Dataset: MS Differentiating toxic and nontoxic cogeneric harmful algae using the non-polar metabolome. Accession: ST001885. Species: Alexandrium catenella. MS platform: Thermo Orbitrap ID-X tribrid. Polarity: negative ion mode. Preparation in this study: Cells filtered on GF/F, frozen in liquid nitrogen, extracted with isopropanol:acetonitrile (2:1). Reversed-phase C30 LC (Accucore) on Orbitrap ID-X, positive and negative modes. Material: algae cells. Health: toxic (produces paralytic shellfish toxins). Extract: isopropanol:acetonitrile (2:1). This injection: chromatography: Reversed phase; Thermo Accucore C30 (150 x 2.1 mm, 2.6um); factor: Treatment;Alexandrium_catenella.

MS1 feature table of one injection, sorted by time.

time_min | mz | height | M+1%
2.17 | 788.496 | 8.9e4 | -
2.17 | 186.999 | 8.6e4 | -
2.18 | 795.274 | 5.1e5 | 42
2.18 | 271.228 | 3.4e5 | -
2.18 | 651.305 | 1.7e5 | -
2.18 | 1075.511 | 1.3e5 | 51
2.18 | 637.372 | 1.2e5 | -
2.18 | 947.520 | 1.1e5 | -
2.18 | 440.998 | 8.7e4 | -
2.19 | 367.264 | 3.8e5 | 30
2.19 | 918.990 | 3.2e5 | -
2.19 | 656.190 | 2.9e5 | 34
2.19 | 1283.546 | 2.9e5 | 104
2.19 | 399.254 | 2.7e5 | 29
2.19 | 755.425 | 2.7e5 | 44
2.19 | 1261.381 | 1.7e5 | 123
2.19 | 527.300 | 1.6e5 | -
2.19 | 605.315 | 1.5e5 | -
2.19 | 479.091 | 1.3e5 | -
2.19 | 620.401 | 1.3e5 | -
2.19 | 537.018 | 1.1e5 | -
2.19 | 273.017 | 1.1e5 | -
2.19 | 633.035 | 9.2e4 | -
2.19 | 863.536 | 8.9e4 | -
2.19 | 715.190 | 8.6e4 | -
2.19 | 597.017 | 8.5e4 | -
2.20 | 655.421 | 5.2e5 | 40
2.20 | 739.431 | 4.9e5 | 43
2.20 | 935.483 | 2.7e5 | 60
2.20 | 961.517 | 2.5e5 | 66
2.20 | 867.513 | 2.4e5 | -
2.20 | 691.398 | 2.2e5 | 41
2.20 | 413.339 | 1.8e5 | -
2.20 | 562.323 | 1.7e5 | -
2.20 | 815.405 | 1.7e5 | -
2.20 | 405.017 | 1.6e5 | -
2.20 | 1190.737 | 1.5e5 | -
2.20 | 721.177 | 1.4e5 | 61
2.20 | 383.014 | 1.1e5 | -
2.20 | 401.143 | 1.1e5 | -
2.20 | 418.996 | 1.0e5 | -
2.20 | 1169.575 | 1.0e5 | -
2.20 | 997.494 | 9.4e4 | 67
2.20 | 513.020 | 8.7e4 | -
2.21 | 628.368 | 2.7e5 | -
2.21 | 441.301 | 2.5e5 | 41
2.21 | 769.415 | 2.4e5 | 41
2.21 | 301.217 | 2.4e5 | -
2.21 | 439.274 | 2.3e5 | -
2.21 | 459.312 | 2.2e5 | -
2.21 | 500.360 | 1.9e5 | -
2.21 | 909.409 | 1.6e5 | -
2.21 | 373.010 | 1.6e5 | -
2.21 | 521.361 | 9.6e4 | -
2.21 | 430.146 | 8.9e4 | -
2.21 | 697.048 | 8.3e4 | -
2.21 | 489.278 | 3.9e5 | 25
2.21 | 369.207 | 2.8e5 | 31
2.21 | 828.548 | 1.8e5 | 69
2.21 | 754.414 | 1.5e5 | -
2.21 | 874.507 | 9.8e4 | -
2.21 | 881.449 | 9.0e4 | -
2.22 | 993.534 | 3.0e5 | -
2.22 | 948.585 | 1.8e5 | -
2.22 | 369.035 | 1.1e5 | -
2.22 | 893.494 | 1.1e5 | -
2.22 | 341.145 | 9.7e4 | -
2.22 | 880.543 | 9.1e4 | -
2.23 | 493.358 | 3.5e5 | 30
2.23 | 383.259 | 3.0e5 | 34
2.23 | 339.233 | 2.6e5 | -
2.23 | 429.265 | 2.3e5 | -
2.23 | 365.236 | 2.2e5 | -
2.23 | 404.302 | 1.7e5 | -
2.23 | 803.426 | 1.5e5 | 49
2.23 | 631.331 | 1.3e5 | -
2.23 | 748.431 | 1.3e5 | -
2.23 | 469.030 | 1.2e5 | -
2.23 | 519.027 | 1.1e5 | -
2.23 | 908.944 | 1.1e5 | -
2.23 | 520.387 | 1.0e5 | -
2.23 | 689.412 | 9.8e4 | -
2.23 | 553.316 | 8.7e4 | -
2.24 | 911.442 | 4.3e5 | 55
2.24 | 699.195 | 2.7e5 | 46
2.24 | 1379.810 | 2.1e5 | 98
2.24 | 1053.107 | 1.6e5 | -
2.24 | 467.375 | 1.6e5 | 38
2.24 | 670.417 | 1.4e5 | -
2.24 | 472.290 | 1.3e5 | -
2.24 | 703.145 | 1.1e5 | -
2.24 | 435.007 | 8.4e4 | -
2.25 | 239.060 | 4.5e5 | -
2.25 | 833.425 | 4.5e5 | 49
2.25 | 818.543 | 4.0e5 | 56
2.25 | 957.432 | 3.1e5 | 64
2.25 | 718.438 | 2.6e5 | -
2.25 | 737.415 | 2.5e5 | 56
2.25 | 895.447 | 2.0e5 | 51
2.25 | 313.079 | 1.8e5 | -
2.25 | 926.600 | 1.7e5 | 68
2.25 | 223.029 | 1.4e5 | -
2.25 | 337.029 | 1.1e5 | -
2.25 | 939.130 | 1.1e5 | -
2.25 | 715.226 | 1.1e5 | -
2.26 | 581.140 | 4.2e5 | 29
2.26 | 659.401 | 2.7e5 | 41
2.26 | 782.470 | 2.5e5 | 42
2.26 | 797.448 | 2.3e5 | -
2.26 | 941.436 | 1.5e5 | -
2.26 | 801.493 | 1.5e5 | -
2.26 | 377.142 | 1.2e5 | -
2.26 | 511.305 | 1.0e5 | -
2.26 | 240.060 | 9.4e4 | -
2.26 | 1025.489 | 8.7e4 | -
2.27 | 1033.538 | 3.5e5 | 61
2.27 | 916.510 | 2.8e5 | 53
2.27 | 798.452 | 1.9e5 | -
2.27 | 1534.880 | 1.4e5 | 61
2.27 | 901.478 | 1.3e5 | 53
2.27 | 241.011 | 1.2e5 | -
2.27 | 864.548 | 1.2e5 | -
2.27 | 776.411 | 1.2e5 | -
2.27 | 226.995 | 1.1e5 | -
2.27 | 800.532 | 1.1e5 | -
2.27 | 505.011 | 1.0e5 | -
2.27 | 868.514 | 9.5e4 | -
2.28 | 271.228 | 5.0e5 | 15
2.28 | 866.510 | 5.0e5 | -
2.28 | 299.099 | 3.6e5 | -
2.28 | 966.541 | 3.2e5 | 67
2.28 | 439.380 | 2.4e5 | -
2.28 | 817.430 | 2.2e5 | -
2.28 | 357.264 | 2.0e5 | -
2.28 | 227.129 | 1.6e5 | -
2.28 | 913.453 | 1.1e5 | -
2.28 | 977.600 | 9.7e4 | -
2.28 | 815.415 | 8.9e4 | -
2.29 | 665.412 | 2.9e5 | 58
2.29 | 685.417 | 1.4e5 | -
2.29 | 1103.542 | 1.2e5 | -
2.29 | 194.989 | 9.6e4 | -
2.30 | 736.432 | 4.3e5 | 132
2.30 | 471.333 | 4.1e5 | 30
2.30 | 989.548 | 3.4e5 | -
2.30 | 803.472 | 1.3e5 | -
2.30 | 1025.525 | 1.2e5 | -
2.30 | 729.491 | 1.0e5 | -
2.30 | 825.501 | 8.9e4 | -
2.30 | 693.436 | 8.4e4 | -
2.31 | 816.527 | 2.4e5 | 55
2.31 | 789.456 | 2.1e5 | 56
2.31 | 835.488 | 1.8e5 | -
2.31 | 953.146 | 1.4e5 | -
2.31 | 771.454 | 1.2e5 | 45
2.31 | 409.263 | 1.2e5 | -
2.31 | 1109.674 | 1.2e5 | 133
2.31 | 1466.974 | 9.8e4 | -
2.31 | 991.556 | 8.9e4 | -
2.31 | 867.559 | 8.5e4 | -
2.31 | 445.032 | 8.4e4 | -
2.32 | 1213.722 | 3.4e5 | 135
2.32 | 884.530 | 2.0e5 | 56
2.32 | 1665.958 | 1.9e5 | -
2.32 | 379.234 | 1.8e5 | -
2.32 | 655.338 | 1.8e5 | -
2.32 | 1117.673 | 1.7e5 | 136
2.32 | 1111.183 | 1.3e5 | -
2.32 | 630.383 | 1.3e5 | -
2.32 | 907.510 | 1.3e5 | -
2.32 | 655.473 | 1.2e5 | -
2.32 | 502.376 | 1.0e5 | -
2.32 | 218.989 | 8.7e4 | -
2.32 | 1088.957 | 8.5e4 | -
2.33 | 591.357 | 4.4e5 | 33
2.33 | 1455.423 | 3.5e5 | 65
2.33 | 1205.724 | 3.3e5 | 102
2.33 | 381.337 | 2.6e5 | -
2.33 | 446.133 | 2.5e5 | -
2.33 | 492.069 | 2.4e5 | -
2.33 | 449.312 | 2.3e5 | -
2.33 | 857.506 | 1.7e5 | -
2.33 | 891.567 | 1.6e5 | -
2.33 | 977.659 | 1.5e5 | 81
2.33 | 1588.966 | 1.4e5 | 113
2.33 | 437.258 | 1.4e5 | -
2.33 | 717.435 | 1.4e5 | -
2.33 | 453.290 | 1.2e5 | -
2.33 | 909.577 | 1.0e5 | -
2.33 | 561.036 | 9.5e4 | -
2.33 | 456.161 | 9.4e4 | -
2.33 | 1166.721 | 9.4e4 | -
2.33 | 787.573 | 4.9e5 | 43
2.33 | 174.829 | 2.9e5 | -
2.33 | 990.552 | 1.9e5 | -
2.33 | 201.802 | 1.9e5 | -
2.33 | 423.007 | 1.5e5 | -
2.33 | 160.842 | 1.4e5 | -
2.33 | 1132.691 | 1.3e5 | -
2.33 | 162.839 | 1.2e5 | -
